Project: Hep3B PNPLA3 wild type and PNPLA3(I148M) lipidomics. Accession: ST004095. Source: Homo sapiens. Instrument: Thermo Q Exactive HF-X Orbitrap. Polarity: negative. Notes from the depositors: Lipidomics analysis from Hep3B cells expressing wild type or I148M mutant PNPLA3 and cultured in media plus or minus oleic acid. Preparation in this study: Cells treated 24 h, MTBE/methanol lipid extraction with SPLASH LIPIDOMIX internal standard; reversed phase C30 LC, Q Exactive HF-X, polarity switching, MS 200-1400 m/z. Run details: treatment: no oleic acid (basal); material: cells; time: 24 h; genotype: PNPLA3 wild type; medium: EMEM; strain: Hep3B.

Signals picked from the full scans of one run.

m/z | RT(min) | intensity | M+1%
302.0661 | 0.80 | 4.3e4 | -
217.8652 | 0.82 | 2.8e5 | -
307.8974 | 0.82 | 1.2e5 | -
279.0391 | 0.82 | 6.8e4 | -
313.2383 | 0.82 | 6.7e4 | -
275.8241 | 0.83 | 3.2e5 | -
214.3881 | 0.83 | 2.8e5 | -
211.8305 | 0.83 | 2.4e5 | -
343.9100 | 0.83 | 2.0e5 | -
302.8264 | 0.83 | 1.6e5 | -
289.0678 | 0.83 | 1.3e5 | -
212.8493 | 0.83 | 1.0e5 | -
353.0491 | 0.85 | 5.0e4 | -
282.0844 | 0.85 | 4.8e4 | -
225.8970 | 0.85 | 4.3e4 | -
374.9065 | 0.87 | 2.2e5 | -
243.0620 | 0.87 | 2.1e5 | -
264.9344 | 0.87 | 1.7e5 | -
242.0796 | 0.87 | 1.7e5 | -
308.9160 | 0.87 | 1.6e5 | -
296.8901 | 0.87 | 1.5e5 | -
240.9284 | 0.87 | 1.5e5 | -
231.9918 | 0.87 | 1.4e5 | -
442.8937 | 0.87 | 1.4e5 | -
298.9429 | 0.87 | 1.3e5 | -
332.9218 | 0.87 | 1.3e5 | -
217.9761 | 0.87 | 1.3e5 | -
298.8873 | 0.87 | 1.0e5 | -
364.8777 | 0.87 | 8.7e4 | -
228.9025 | 0.87 | 8.5e4 | -
432.8646 | 0.87 | 7.1e4 | -
376.9033 | 0.87 | 6.2e4 | -
335.0611 | 0.87 | 5.7e4 | -
500.8523 | 0.87 | 5.6e4 | -
322.8930 | 0.87 | 5.0e4 | -
245.0430 | 0.87 | 4.7e4 | -
366.8742 | 0.87 | 4.6e4 | -
384.9354 | 0.88 | 3.8e5 | -
202.9284 | 0.88 | 3.6e5 | -
302.1009 | 0.88 | 2.7e5 | -
214.0482 | 0.88 | 2.6e5 | -
312.0950 | 0.88 | 2.5e5 | 12
452.9228 | 0.88 | 1.6e5 | -
520.9099 | 0.88 | 1.1e5 | -
226.9656 | 0.88 | 1.0e5 | -
510.8814 | 0.88 | 1.0e5 | -
588.8979 | 0.88 | 8.9e4 | -
369.0438 | 0.88 | 8.2e4 | -
310.9309 | 0.88 | 6.9e4 | -
714.8437 | 0.88 | 4.6e4 | -
646.8566 | 0.88 | 4.5e4 | -
294.9531 | 0.88 | 4.2e4 | -
248.9020 | 0.90 | 1.2e5 | -
226.9943 | 0.90 | 4.6e4 | -
507.0527 | 0.90 | 4.1e4 | -
219.0485 | 0.90 | 4.0e4 | -
242.9433 | 0.91 | 1.8e5 | -
238.0718 | 0.93 | 1.5e5 | 12
216.8792 | 0.93 | 5.2e4 | -
218.8776 | 0.93 | 4.9e4 | -
239.0923 | 0.93 | 4.6e4 | -
227.0711 | 0.94 | 7.5e4 | 25
219.8783 | 0.94 | 6.0e4 | -
656.8850 | 0.94 | 6.0e4 | -
380.0824 | 0.94 | 6.0e4 | 17
331.2237 | 0.94 | 3.9e4 | -
447.1343 | 0.96 | 1.9e5 | 25
211.0972 | 0.96 | 1.2e5 | -
222.8778 | 0.96 | 1.0e5 | -
220.8771 | 0.96 | 7.1e4 | -
411.1608 | 0.96 | 6.6e4 | 30
242.1760 | 0.98 | 2.2e5 | 14
305.1184 | 0.98 | 1.2e5 | 23
543.0731 | 0.98 | 8.3e4 | 27
357.0552 | 0.98 | 4.1e4 | -
224.8799 | 0.98 | 4.0e4 | -
445.1866 | 0.99 | 5.5e4 | -
491.1924 | 1.01 | 1.4e5 | 29
922.4811 | 1.01 | 6.6e4 | 63
295.1550 | 1.03 | 1.2e5 | -
353.2334 | 1.07 | 4.3e4 | 22
423.1637 | 1.09 | 1.0e5 | 26
258.0771 | 1.09 | 5.3e4 | -
365.1069 | 1.12 | 5.2e4 | -
401.1792 | 1.13 | 4.9e4 | -
239.0671 | 1.13 | 4.8e4 | -
235.1701 | 1.13 | 4.5e4 | -
293.1759 | 1.15 | 3.8e5 | 19
236.1052 | 1.15 | 6.6e4 | 16
221.1544 | 1.15 | 5.0e4 | -
333.1353 | 1.15 | 4.4e4 | -
297.1529 | 1.16 | 3.1e5 | 16
239.1287 | 1.19 | 1.6e5 | 14
356.0753 | 1.19 | 6.2e4 | 27
242.0820 | 1.21 | 2.7e5 | 16
387.2865 | 1.24 | 3.9e5 | 19
308.0751 | 1.24 | 9.2e4 | -
267.1438 | 1.32 | 1.2e5 | -
293.1396 | 1.32 | 7.2e4 | 26
333.1356 | 1.32 | 4.5e4 | -
313.1647 | 1.32 | 4.0e4 | -
388.1555 | 1.35 | 1.9e5 | -
397.2264 | 1.40 | 1.8e5 | -
502.1487 | 1.43 | 8.7e4 | 36
389.1589 | 1.43 | 5.4e4 | -
325.1842 | 1.51 | 3.6e5 | -
279.1636 | 1.53 | 1.5e5 | -
586.3152 | 1.53 | 8.4e4 | 30
233.1544 | 1.53 | 4.8e4 | -
498.2627 | 1.58 | 1.9e5 | 29
619.2890 | 1.58 | 1.2e5 | 31
481.2573 | 1.58 | 7.2e4 | 33
315.2539 | 1.61 | 4.2e4 | -
415.3178 | 1.64 | 1.3e5 | 19
221.1544 | 1.64 | 5.0e4 | -
397.2264 | 1.70 | 2.9e5 | 24
452.2787 | 1.73 | 6.2e4 | 24
441.2526 | 1.75 | 1.6e5 | 25
391.2855 | 1.76 | 1.1e5 | 29
557.2888 | 1.76 | 5.2e4 | 36
339.1998 | 1.78 | 1.7e5 | -
424.2471 | 1.78 | 1.3e5 | 21
612.3307 | 1.78 | 8.1e4 | 32
485.2790 | 1.78 | 7.3e4 | 34
529.3051 | 1.79 | 4.4e4 | 53
507.2728 | 1.81 | 5.0e4 | -
524.2782 | 1.82 | 3.4e5 | 30
326.1876 | 1.86 | 8.8e4 | -
250.1447 | 1.86 | 8.5e4 | 15
588.3308 | 1.87 | 1.9e5 | 32
478.2941 | 1.87 | 6.1e4 | 31
450.2626 | 1.90 | 3.2e5 | 23
564.3307 | 1.92 | 1.3e5 | 30
476.2783 | 1.97 | 1.2e5 | 24
471.2669 | 1.97 | 9.1e4 | 30
526.2936 | 2.03 | 5.5e4 | 27
483.2729 | 2.08 | 2.5e5 | 28
526.3150 | 2.09 | 1.9e5 | 25
438.2627 | 2.14 | 6.1e4 | 21
337.2055 | 2.16 | 2.7e5 | 20
264.1605 | 2.17 | 6.0e4 | -
590.3466 | 2.17 | 5.1e4 | -
552.3307 | 2.24 | 8.1e4 | 30
502.2941 | 2.24 | 5.2e4 | 28
451.1257 | 2.25 | 8.9e4 | 28
464.2781 | 2.29 | 8.2e4 | 25
381.2318 | 2.36 | 1.6e5 | 23
443.3490 | 2.38 | 5.1e4 | -
381.1953 | 2.46 | 8.4e4 | 23
228.9055 | 2.46 | 6.2e4 | -
378.9184 | 2.46 | 4.9e4 | -
417.1721 | 2.46 | 4.1e4 | -
535.3044 | 2.46 | 4.0e4 | -
495.1883 | 2.47 | 3.6e5 | 33
473.2825 | 2.47 | 2.6e5 | 41
210.9687 | 2.49 | 6.0e4 | -
425.2579 | 2.50 | 1.1e5 | 27
212.9645 | 2.52 | 5.5e4 | -
264.9343 | 2.53 | 4.1e4 | -
540.1005 | 2.56 | 8.2e4 | -
812.2800 | 2.56 | 5.1e4 | -
540.5497 | 2.56 | 4.7e4 | -
233.9304 | 2.56 | 4.5e4 | -
329.0325 | 2.58 | 1.2e5 | -
1035.6632 | 2.58 | 1.1e5 | 75
676.3059 | 2.58 | 1.1e5 | -
670.2885 | 2.58 | 9.9e4 | -
469.2840 | 2.58 | 8.1e4 | -
540.1052 | 2.58 | 7.0e4 | -
344.9789 | 2.58 | 6.7e4 | -
744.2935 | 2.58 | 6.5e4 | -
248.9526 | 2.58 | 6.2e4 | -
540.5710 | 2.58 | 5.3e4 | -
544.0091 | 2.59 | 6.3e4 | -
536.6889 | 2.59 | 5.8e4 | -
299.9189 | 2.61 | 1.7e5 | -
441.2468 | 2.61 | 1.4e5 | -
302.8278 | 2.61 | 4.9e4 | -
295.2278 | 2.61 | 4.1e4 | -
520.2657 | 2.62 | 2.7e5 | -
255.2328 | 2.62 | 1.4e5 | -
947.6113 | 2.62 | 1.2e5 | -
302.8315 | 2.62 | 5.2e4 | -
515.2626 | 2.64 | 1.0e5 | -
582.2360 | 2.64 | 7.7e4 | -
1068.7212 | 2.64 | 5.1e4 | -
321.2104 | 2.65 | 2.2e5 | -
384.9352 | 2.65 | 1.0e5 | -
980.6693 | 2.65 | 7.4e4 | -
210.8836 | 2.65 | 6.4e4 | -
401.0826 | 2.67 | 5.7e4 | -
232.9863 | 2.70 | 2.4e5 | -
373.2596 | 2.70 | 1.1e5 | -
430.0686 | 2.70 | 4.8e4 | -
641.3778 | 2.72 | 2.4e5 | 32
573.6438 | 2.72 | 5.3e4 | -
506.3249 | 2.73 | 3.0e5 | 27
214.3765 | 2.73 | 1.1e5 | -
512.3627 | 2.73 | 8.2e4 | -
709.3655 | 2.73 | 6.8e4 | -
634.3333 | 2.73 | 6.1e4 | -
207.0883 | 2.73 | 5.5e4 | -
212.8813 | 2.73 | 5.2e4 | -
250.9644 | 2.73 | 4.6e4 | -
256.9551 | 2.73 | 4.1e4 | -
423.2751 | 2.74 | 8.6e4 | -
288.2927 | 2.76 | 6.5e4 | -
359.0709 | 2.76 | 4.5e4 | -
703.3481 | 2.76 | 4.3e4 | -
271.0159 | 2.78 | 1.6e5 | -
249.9635 | 2.78 | 1.5e5 | -
553.3252 | 2.78 | 1.3e5 | 31
275.0763 | 2.78 | 9.2e4 | -
300.0965 | 2.79 | 1.9e5 | -
546.2811 | 2.79 | 1.2e5 | -
210.9687 | 2.79 | 6.3e4 | -
281.2487 | 2.79 | 5.2e4 | -
348.9540 | 2.81 | 6.4e4 | -
212.9643 | 2.81 | 4.6e4 | -
491.2624 | 2.84 | 1.9e5 | 29
413.2463 | 2.87 | 5.2e4 | -
271.2279 | 2.93 | 5.1e4 | -
467.2625 | 2.98 | 5.1e4 | 31
524.3358 | 3.05 | 8.8e4 | 25
436.2833 | 3.11 | 7.9e4 | 23
599.3205 | 3.13 | 2.0e5 | 31
526.3516 | 3.14 | 1.3e5 | 25
511.3041 | 3.14 | 1.0e5 | 23
438.2992 | 3.19 | 6.1e4 | 24
494.3253 | 3.21 | 5.5e4 | 27
271.2280 | 3.24 | 1.2e5 | 17
365.2367 | 3.24 | 4.9e4 | 26
537.3200 | 3.25 | 4.5e4 | 36
466.2938 | 3.27 | 3.3e5 | 27
524.2996 | 3.28 | 4.4e4 | 28
580.3622 | 3.31 | 5.2e4 | 39
492.3098 | 3.39 | 6.0e4 | 33
511.3042 | 3.42 | 5.0e4 | 33
599.2181 | 3.46 | 4.0e4 | 37
327.2330 | 3.49 | 2.5e5 | 26
327.1270 | 3.49 | 5.4e4 | -
297.2435 | 3.50 | 5.1e4 | 20
555.1549 | 3.63 | 5.9e4 | 37
398.1401 | 3.66 | 4.7e4 | 27
353.1427 | 3.67 | 9.2e4 | 25
368.9615 | 3.67 | 4.9e4 | -
384.9353 | 3.69 | 1.8e5 | 6
253.2172 | 3.69 | 1.4e5 | 14
304.9140 | 3.69 | 4.4e4 | -
303.2329 | 3.81 | 1.5e5 | 23
695.4336 | 3.81 | 5.6e4 | -
443.2625 | 3.83 | 7.2e4 | 25
375.2751 | 3.84 | 7.3e4 | -
694.4304 | 3.88 | 1.4e5 | -
214.3774 | 3.89 | 5.5e4 | -
271.0159 | 3.91 | 1.5e5 | -
242.9944 | 3.93 | 6.3e4 | -
348.9540 | 3.93 | 5.7e4 | -
299.9190 | 3.95 | 7.9e4 | -
834.2945 | 3.95 | 4.7e4 | -
704.3375 | 3.97 | 1.3e5 | 26
555.1548 | 3.97 | 7.2e4 | -
698.3201 | 3.97 | 7.1e4 | -
636.3494 | 3.98 | 3.6e5 | 41
568.6111 | 3.98 | 6.9e4 | -
766.3068 | 4.00 | 6.4e4 | -
280.9830 | 4.00 | 4.8e4 | -
407.1686 | 4.00 | 4.7e4 | -
203.0597 | 4.00 | 4.7e4 | -
236.1051 | 4.00 | 4.6e4 | -
212.9788 | 4.01 | 3.7e5 | -
1091.7250 | 4.01 | 8.5e4 | 73
772.3241 | 4.01 | 6.4e4 | -
568.1223 | 4.01 | 5.2e4 | -
840.3107 | 4.01 | 4.0e4 | -
313.2385 | 4.03 | 6.4e4 | -
473.2824 | 4.03 | 5.7e4 | -
239.0922 | 4.03 | 4.8e4 | -
269.2123 | 4.03 | 4.6e4 | -
568.1028 | 4.03 | 4.5e4 | -
229.1442 | 4.03 | 4.1e4 | -
214.3739 | 4.04 | 1.1e5 | -
610.2671 | 4.04 | 9.5e4 | -
264.9343 | 4.04 | 7.1e4 | -
329.2488 | 4.04 | 6.6e4 | -
326.1876 | 4.04 | 5.0e4 | -
302.8306 | 4.04 | 4.2e4 | -
469.2781 | 4.06 | 3.3e5 | 27
293.1759 | 4.06 | 1.4e5 | -
283.2643 | 4.06 | 1.3e5 | -
1003.6736 | 4.06 | 1.2e5 | 52
429.2826 | 4.06 | 9.0e4 | -
616.2843 | 4.06 | 8.6e4 | -
455.2820 | 4.06 | 7.3e4 | -
961.6269 | 4.06 | 6.1e4 | -
344.9790 | 4.06 | 4.6e4 | -
311.2227 | 4.06 | 4.4e4 | -
594.3777 | 4.07 | 3.5e5 | 35
548.2971 | 4.07 | 3.4e5 | 25
279.2330 | 4.07 | 8.2e4 | -
391.2620 | 4.07 | 8.2e4 | -
684.2710 | 4.07 | 5.8e4 | -
678.2537 | 4.07 | 5.2e4 | -
368.9611 | 4.07 | 4.5e4 | -
232.9863 | 4.09 | 3.1e5 | -
207.0883 | 4.09 | 6.2e4 | -
534.3566 | 4.09 | 3.9e4 | -
222.8779 | 4.14 | 4.5e4 | -
210.9688 | 4.15 | 6.0e4 | -
506.3250 | 4.17 | 3.8e5 | 32
582.3779 | 4.56 | 6.9e4 | -
552.3674 | 4.73 | 6.7e4 | 34
464.3146 | 4.81 | 1.8e5 | 28
554.3829 | 4.94 | 8.1e4 | 32
723.1475 | 4.94 | 7.8e4 | 63
655.1596 | 4.94 | 5.4e4 | 62
299.2593 | 4.94 | 5.1e4 | 23
582.3780 | 4.96 | 1.5e5 | 32
466.3306 | 4.96 | 5.3e4 | 26
494.3256 | 5.03 | 7.3e4 | 27
635.4169 | 5.17 | 7.3e4 | 44
356.1635 | 5.19 | 5.3e4 | -
400.1559 | 5.26 | 8.8e4 | -
385.9389 | 5.28 | 4.9e4 | -
301.2384 | 5.29 | 6.2e4 | -
588.8978 | 5.29 | 4.7e4 | -
355.1584 | 5.31 | 2.0e5 | -
371.1532 | 5.31 | 1.5e5 | 36
520.9101 | 5.31 | 9.6e4 | -
239.0922 | 5.31 | 6.1e4 | -
333.0954 | 5.31 | 5.2e4 | -
473.2824 | 5.32 | 1.7e5 | -
481.3323 | 5.32 | 1.5e5 | 41
758.5883 | 5.32 | 8.4e4 | -
368.9616 | 5.32 | 8.2e4 | -
744.5984 | 5.32 | 6.5e4 | -
249.9636 | 5.34 | 2.2e5 | -
743.6357 | 5.34 | 1.1e5 | -
830.5954 | 5.34 | 4.8e4 | -
530.8673 | 5.34 | 4.6e4 | -
715.6131 | 5.35 | 8.4e4 | -
221.1544 | 5.35 | 6.5e4 | -
738.5828 | 5.35 | 6.3e4 | -
857.5961 | 5.35 | 5.6e4 | -
581.1384 | 5.35 | 4.8e4 | -
288.9366 | 5.35 | 4.8e4 | -
280.9831 | 5.35 | 4.5e4 | -
812.5862 | 5.37 | 1.1e5 | -
304.9140 | 5.37 | 9.0e4 | -
207.0883 | 5.37 | 8.4e4 | -
299.2592 | 5.37 | 4.3e4 | -
736.5853 | 5.38 | 1.5e5 | -
816.6075 | 5.38 | 1.0e5 | -
760.5866 | 5.38 | 4.9e4 | -
482.8767 | 5.38 | 4.8e4 | -
264.9344 | 5.40 | 1.3e5 | -
508.8759 | 5.40 | 7.2e4 | -
424.9117 | 5.40 | 5.0e4 | -
716.6166 | 5.40 | 4.9e4 | -
400.9093 | 5.40 | 4.8e4 | -
210.8837 | 5.40 | 4.7e4 | -
310.9312 | 5.41 | 1.3e5 | -
576.8635 | 5.41 | 6.4e4 | -
748.6198 | 5.41 | 6.2e4 | -
650.8684 | 5.41 | 5.0e4 | -
250.9645 | 5.41 | 4.9e4 | -
598.8553 | 5.41 | 4.8e4 | -
550.8640 | 5.41 | 4.5e4 | -
232.9864 | 5.43 | 2.8e5 | -
742.6323 | 5.43 | 1.6e5 | -
533.1437 | 5.43 | 8.7e4 | -
409.3110 | 5.43 | 8.1e4 | -
236.1052 | 5.43 | 5.8e4 | -
486.9969 | 5.43 | 5.1e4 | -
407.1688 | 5.43 | 4.7e4 | -
759.5917 | 5.43 | 4.7e4 | -
637.4329 | 5.43 | 4.5e4 | -
791.6140 | 5.43 | 4.5e4 | -
839.6191 | 5.45 | 2.5e5 | 60
452.9228 | 5.45 | 1.2e5 | -
349.2362 | 5.45 | 8.4e4 | -
372.9015 | 5.45 | 6.5e4 | -
348.9541 | 5.45 | 5.6e4 | -
313.2386 | 5.45 | 5.1e4 | -
763.6042 | 5.46 | 3.3e5 | 27
316.9477 | 5.46 | 2.5e5 | -
271.0160 | 5.46 | 2.1e5 | -
811.5828 | 5.46 | 1.8e5 | -
378.9184 | 5.46 | 1.7e5 | -
242.9433 | 5.46 | 1.6e5 | -
743.5950 | 5.46 | 1.4e5 | -
426.1715 | 5.46 | 1.2e5 | 36
362.9418 | 5.46 | 6.9e4 | -
517.1485 | 5.46 | 5.1e4 | -
723.6251 | 5.46 | 4.9e4 | -
226.9655 | 5.46 | 4.9e4 | -
274.9769 | 5.46 | 4.8e4 | -
566.9053 | 5.46 | 4.5e4 | -
560.8869 | 5.46 | 4.2e4 | -
699.6058 | 5.46 | 4.0e4 | -
